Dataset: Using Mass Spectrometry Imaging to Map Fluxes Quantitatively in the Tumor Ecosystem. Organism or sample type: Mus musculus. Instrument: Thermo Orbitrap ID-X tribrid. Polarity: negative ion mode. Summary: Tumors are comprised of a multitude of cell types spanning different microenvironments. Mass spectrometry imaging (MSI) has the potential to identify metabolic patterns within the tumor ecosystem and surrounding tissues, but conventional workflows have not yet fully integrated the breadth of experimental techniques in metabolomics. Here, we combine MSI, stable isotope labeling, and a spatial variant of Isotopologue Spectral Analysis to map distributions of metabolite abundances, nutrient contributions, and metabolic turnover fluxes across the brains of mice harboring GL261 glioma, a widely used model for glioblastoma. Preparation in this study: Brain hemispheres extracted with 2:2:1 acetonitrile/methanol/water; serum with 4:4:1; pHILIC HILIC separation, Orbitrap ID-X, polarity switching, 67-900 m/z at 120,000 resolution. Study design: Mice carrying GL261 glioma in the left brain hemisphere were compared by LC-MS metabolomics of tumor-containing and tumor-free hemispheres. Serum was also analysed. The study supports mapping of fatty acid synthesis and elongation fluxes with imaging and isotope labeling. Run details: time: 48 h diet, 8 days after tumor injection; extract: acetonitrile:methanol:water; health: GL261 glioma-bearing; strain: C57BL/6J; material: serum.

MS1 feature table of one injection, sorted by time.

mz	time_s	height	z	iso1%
162.905	151	3.9e3	-	-
846.588	151	3.9e3	-	-
331.001	151	3.5e3	-	-
294.891	151	3.4e3	-	-
340.204	151	3.2e3	-	-
176.931	151	2.9e3	-	-
124.992	153	1.3e4	-	-
276.934	153	9.7e3	-	-
116.036	153	7.7e3	-	-
172.142	153	3.6e3	-	-
220.149	153	2.9e3	-	-
93.002	155	3.7e4	-	-
159.023	155	2.2e4	1	21
95.952	155	1.6e4	-	-
155.011	155	1.2e4	-	-
112.024	155	5.1e3	-	-
198.956	155	5.0e3	-	-
158.119	155	4.2e3	-	-
332.885	155	3.3e3	-	-
113.061	155	2.9e3	-	-
336.899	158	5.7e4	-	-
157.017	158	3.0e4	-	-
158.020	158	2.5e4	-	-
396.866	158	2.2e4	-	-
156.015	158	1.7e4	-	-
155.010	158	1.6e4	-	-
75.962	158	1.6e4	-	-
475.843	158	1.4e4	-	-
131.047	158	8.6e3	-	-
415.876	158	6.9e3	-	-
125.900	158	6.3e3	-	-
136.974	158	6.0e3	-	-
318.983	158	5.8e3	-	-
114.030	158	5.5e3	-	-
518.851	158	5.4e3	-	-
159.066	158	4.9e3	-	-
174.955	158	4.8e3	-	-
105.961	158	4.1e3	-	-
534.811	158	3.5e3	-	-
329.979	158	3.1e3	-	-
79.958	160	8.1e4	-	-
156.013	160	2.8e4	-	-
130.932	160	2.2e4	-	-
159.024	160	1.5e4	-	-
157.018	160	1.4e4	-	-
158.021	160	1.3e4	-	-
121.030	160	8.3e3	-	-
236.105	160	5.1e3	-	-
134.866	160	4.2e3	-	-
151.040	160	3.7e3	-	-
283.256	160	3.4e3	-	-
197.040	160	3.2e3	-	-
303.007	160	3.2e3	-	-
113.028	160	3.0e3	-	-
190.053	162	8.7e4	1	15
276.932	162	1.2e4	-	-
118.994	162	6.9e3	-	-
191.020	162	5.8e3	-	-
113.027	162	4.9e3	-	-
379.978	162	4.0e3	-	-
251.116	162	4.0e3	-	-
129.020	162	3.6e3	-	-
312.175	162	3.2e3	-	-
173.084	162	3.0e3	-	-
101.025	162	2.9e3	-	-
129.039	164	7.2e4	-	-
96.978	164	4.6e4	-	-
85.030	164	4.0e4	-	-
83.025	164	3.9e4	-	-
76.971	164	2.8e4	-	-
129.056	164	2.7e4	-	-
124.994	164	2.4e4	-	-
87.045	164	2.1e4	-	-
171.103	164	1.9e4	-	-
77.970	164	1.5e4	-	-
125.900	164	1.4e4	-	-
185.155	164	1.3e4	-	-
116.929	164	1.2e4	-	-
106.982	164	9.9e3	-	-
115.040	164	8.6e3	-	-
214.833	164	8.3e3	-	-
225.161	164	7.9e3	-	-
115.077	164	7.0e3	-	-
105.960	164	7.0e3	-	-
160.026	164	5.6e3	-	-
80.965	164	5.5e3	-	-
251.114	164	5.4e3	-	-
127.040	164	5.1e3	-	-
132.868	164	4.8e3	-	-
78.967	164	4.7e3	-	-
570.832	164	3.9e3	-	-
131.035	164	3.7e3	-	-
197.042	164	3.6e3	-	-
111.000	164	3.5e3	-	-
275.935	164	3.3e3	-	-
134.036	164	3.2e3	-	-
81.953	164	3.2e3	-	-
164.902	164	3.1e3	-	-
163.078	164	3.1e3	-	-
150.002	164	3.0e3	-	-
112.956	164	3.0e3	-	-
131.036	164	3.0e3	-	-
847.591	164	2.9e3	-	-
130.042	166	1.1e5	-	-
376.935	166	4.5e4	1	11
182.989	166	2.0e4	-	-
132.049	166	2.0e4	-	-
148.906	166	1.1e4	-	-
249.007	166	9.9e3	-	-
302.003	166	9.2e3	-	-
106.981	166	8.1e3	-	-
299.956	166	5.2e3	-	-
459.328	166	4.8e3	-	-
384.920	166	4.6e3	-	-
167.066	166	4.5e3	-	-
112.988	166	3.0e3	-	-
201.113	166	3.0e3	-	-
302.928	166	3.0e3	-	-
88.041	166	2.9e3	-	-
112.052	168	1.1e5	-	-
129.039	168	6.9e4	-	-
131.046	168	6.4e4	1	18
124.995	168	1.0e4	-	-
123.903	168	8.6e3	-	-
306.943	168	7.7e3	-	-
454.912	168	5.5e3	-	-
134.048	168	4.5e3	-	-
167.067	168	3.0e3	-	-
249.010	170	6.7e3	-	-
124.995	170	5.2e3	-	-
144.030	170	4.8e3	-	-
480.908	170	3.4e3	-	-
149.061	170	3.4e3	-	-
128.039	170	3.1e3	-	-
227.203	172	1.4e5	-	-
125.995	172	1.6e4	-	-
302.001	172	1.3e4	1	34
328.045	172	7.8e3	-	-
304.007	172	6.7e3	-	-
204.032	172	5.6e3	-	-
200.174	172	4.4e3	-	-
306.014	172	3.1e3	-	-
333.156	172	3.0e3	-	-
119.035	175	3.1e4	-	-
204.030	175	1.3e4	-	-
160.040	175	6.0e3	-	-
99.045	175	5.7e3	-	-
123.048	175	5.6e3	-	-
116.072	175	5.2e3	-	-
378.931	175	4.8e3	-	-
174.957	175	4.5e3	-	-
282.252	175	4.2e3	-	-
212.837	175	4.0e3	-	-
160.042	175	3.8e3	-	-
307.017	175	3.1e3	-	-
202.969	175	2.9e3	-	-
68.996	175	2.9e3	-	-
95.980	177	8.6e4	-	-
91.040	177	3.6e4	-	-
94.050	177	3.5e4	-	-
123.902	177	1.7e4	-	-
196.075	177	1.4e4	1	17
121.030	177	1.3e4	-	-
98.956	177	6.0e3	-	-
159.920	177	4.2e3	-	-
143.035	177	4.0e3	-	-
123.049	177	3.9e3	-	-
99.045	177	3.8e3	-	-
116.935	177	3.6e3	-	-
166.055	179	9.1e4	-	-
171.139	179	4.6e4	1	4
146.908	179	3.0e4	-	-
143.108	179	1.9e4	-	-
157.087	179	1.3e4	-	-
194.908	179	1.3e4	-	-
119.036	179	1.2e4	-	-
115.076	179	1.2e4	-	-
112.052	179	8.4e3	-	-
78.959	179	7.1e3	-	-
78.967	179	7.1e3	-	-
212.835	179	6.0e3	-	-
173.082	179	5.0e3	-	-
305.011	179	4.5e3	-	-
237.150	179	3.4e3	-	-
317.018	179	3.3e3	-	-
91.033	179	3.3e3	-	-
214.835	179	3.2e3	-	-
236.096	179	3.1e3	-	-
75.009	181	6.6e4	-	-
196.073	181	2.3e4	1	10
101.061	181	2.0e4	-	-
135.066	181	1.7e4	-	-
114.936	181	1.0e4	-	-
137.024	181	8.7e3	-	-
93.035	181	8.2e3	-	-
397.865	181	6.3e3	-	-
163.076	181	4.3e3	-	-
135.968	181	3.7e3	-	-
131.990	181	3.6e3	-	-
155.071	181	3.6e3	-	-
170.997	181	3.2e3	-	-
153.031	181	3.2e3	-	-
117.056	181	2.9e3	-	-
430.994	181	2.9e3	-	-
241.218	183	5.1e4	1	13
171.066	183	1.7e4	-	-
146.046	183	1.6e4	1	20
132.929	183	1.3e4	-	-
369.061	183	7.7e3	-	-
146.047	183	6.2e3	-	-
77.015	183	5.4e3	-	-
193.082	183	4.3e3	-	-
159.068	183	3.8e3	-	-
94.982	185	3.3e4	-	-
381.007	185	9.1e3	-	-
306.058	185	8.2e3	-	-
135.067	185	7.4e3	-	-
171.068	185	7.1e3	-	-
250.088	185	6.6e3	-	-
220.147	185	5.6e3	-	-
372.106	185	4.5e3	-	-
96.985	185	4.4e3	-	-
195.062	185	3.9e3	-	-
267.233	185	3.0e3	-	-
111.020	187	1.3e5	1	3
248.079	187	1.3e4	-	-
244.066	187	1.2e4	-	-
249.085	187	9.5e3	-	-
425.014	187	9.1e3	-	-
77.016	187	5.7e3	-	-
131.047	187	4.7e3	-	-
265.045	187	4.3e3	-	-
502.992	187	4.3e3	-	-
114.030	187	4.1e3	-	-
251.092	187	3.8e3	-	-
167.035	187	3.8e3	-	-
283.274	187	3.1e3	-	-
375.116	187	3.1e3	-	-
165.019	189	1.8e4	-	-
248.082	189	1.5e4	-	-
189.040	189	1.2e4	-	-
250.086	189	9.6e3	-	-
165.021	189	9.0e3	-	-
255.242	189	8.8e3	-	-
246.072	189	8.0e3	-	-
195.060	189	6.4e3	-	-
260.780	189	5.8e3	-	-
247.078	189	5.6e3	-	-
487.133	189	4.4e3	-	-
270.252	189	3.0e3	-	-
329.009	192	3.1e4	-	-
328.005	192	2.9e4	-	-
330.004	192	2.7e4	-	-
331.007	192	2.3e4	-	-
249.082	192	1.7e4	-	-
329.000	192	1.7e4	-	-
327.996	192	1.5e4	-	-
325.998	192	1.1e4	-	-
333.013	192	9.3e3	-	-
331.016	192	8.4e3	-	-
247.076	192	8.2e3	-	-
112.023	192	8.1e3	-	-
305.682	192	6.3e3	-	-
254.932	192	5.2e3	-	-
401.083	192	4.8e3	-	-
334.017	192	4.6e3	-	-
251.089	192	4.4e3	-	-
299.685	192	3.7e3	-	-
424.018	192	3.5e3	-	-
225.972	192	3.5e3	-	-
269.212	192	3.4e3	-	-
92.026	194	1.1e5	-	-
224.763	194	5.2e4	-	-
327.002	194	2.3e4	-	-
180.842	194	1.7e4	-	-
330.012	194	1.5e4	-	-
332.010	194	1.5e4	-	-
303.684	194	1.2e4	-	-
379.101	194	1.1e4	-	-
326.993	194	9.4e3	-	-
308.996	194	5.2e3	-	-
356.858	194	4.7e3	-	-
332.019	194	4.3e3	-	-
294.182	194	3.8e3	-	-
236.941	194	3.6e3	-	-
358.858	194	3.5e3	-	-
176.904	194	3.5e3	-	-
138.041	194	3.2e3	-	-
330.979	194	3.1e3	-	-
222.765	196	6.5e4	-	-
293.051	196	1.8e4	1	18
178.844	196	1.6e4	-	-
135.035	196	1.3e4	-	-
178.845	196	1.2e4	-	-
180.843	196	1.2e4	-	-
305.679	196	1.1e4	-	-
346.118	196	8.2e3	-	-
216.955	196	8.0e3	-	-
245.077	196	7.8e3	-	-
434.836	196	7.7e3	-	-
256.784	196	7.6e3	-	-
226.760	196	7.3e3	-	-
214.956	196	6.9e3	-	-
187.072	196	6.2e3	-	-
252.935	196	6.0e3	-	-
358.855	196	5.6e3	-	-
325.003	196	5.6e3	-	-
533.255	196	5.5e3	-	-
182.824	196	5.5e3	-	-
246.991	196	5.4e3	-	-
248.989	196	5.4e3	-	-
373.101	196	5.3e3	-	-
376.866	196	4.4e3	-	-
189.078	196	4.2e3	-	-
184.823	196	3.4e3	-	-
269.746	196	3.0e3	-	-
252.938	196	2.9e3	-	-
303.681	198	2.4e4	-	-
157.013	198	2.1e4	-	-
301.683	198	1.8e4	-	-
220.766	198	1.7e4	-	-
258.781	198	1.4e4	-	-
270.945	198	1.3e4	-	-
311.697	198	9.9e3	-	-
278.963	198	8.6e3	-	-
436.833	198	8.4e3	-	-
214.958	198	6.2e3	-	-
226.762	198	6.1e3	-	-
238.936	198	5.4e3	-	-
140.922	198	4.9e3	-	-
300.040	198	4.7e3	-	-
201.821	198	4.1e3	-	-
258.954	198	4.0e3	-	-
254.935	198	3.8e3	-	-
216.957	198	3.6e3	-	-
260.953	198	3.4e3	-	-
136.028	198	3.4e3	-	-
155.108	198	3.2e3	-	-
164.071	200	9.4e3	-	-
245.079	200	5.1e3	-	-
161.046	200	4.0e3	-	-
199.823	200	3.7e3	-	-
325.005	200	3.6e3	-	-
517.853	200	3.4e3	-	-
90.028	202	8.9e4	-	-
199.172	202	2.3e4	-	-
146.909	202	1.9e4	-	-
157.014	202	1.8e4	-	-
129.056	202	1.4e4	-	-
171.104	202	1.4e4	-	-
220.768	202	1.3e4	-	-
171.849	202	1.2e4	-	-
137.967	202	1.2e4	-	-
132.930	202	7.5e3	-	-
243.065	202	6.7e3	-	-
315.696	202	5.5e3	-	-
158.128	202	4.9e3	-	-
375.100	202	4.7e3	-	-
178.817	202	3.5e3	-	-
326.191	202	3.2e3	-	-
201.823	202	3.2e3	-	-
94.982	204	3.3e4	-	-
311.169	204	2.1e4	-	-
272.944	204	1.7e4	1	16
270.946	204	1.6e4	-	-
269.250	204	1.2e4	-	-
255.882	204	9.5e3	-	-
276.966	204	9.3e3	-	-
148.907	204	9.3e3	-	-
339.200	204	9.1e3	-	-
182.991	204	9.1e3	-	-
228.205	204	8.4e3	-	-
189.041	204	8.0e3	-	-
90.019	204	5.5e3	-	-
441.011	204	5.0e3	-	-
242.221	204	4.7e3	-	-
303.069	204	4.5e3	-	-
303.066	204	4.5e3	-	-
413.881	204	4.3e3	-	-
239.140	204	4.2e3	-	-
462.967	204	4.2e3	-	-
531.257	204	4.1e3	-	-
256.881	204	4.1e3	-	-
174.955	204	3.5e3	-	-
309.699	204	3.2e3	-	-
278.018	204	3.1e3	-	-
172.959	206	1.3e5	-	-
259.059	206	4.0e4	-	-
130.932	206	2.7e4	-	-
199.097	206	1.9e4	-	-
274.999	206	1.5e4	-	-
76.971	206	1.4e4	-	-
213.187	206	1.3e4	-	-
224.765	206	1.3e4	-	-
399.192	206	1.3e4	-	-
137.967	206	1.2e4	-	-
273.001	206	1.2e4	-	-
143.108	206	1.2e4	-	-
101.061	206	1.2e4	-	-
292.892	206	1.2e4	-	-
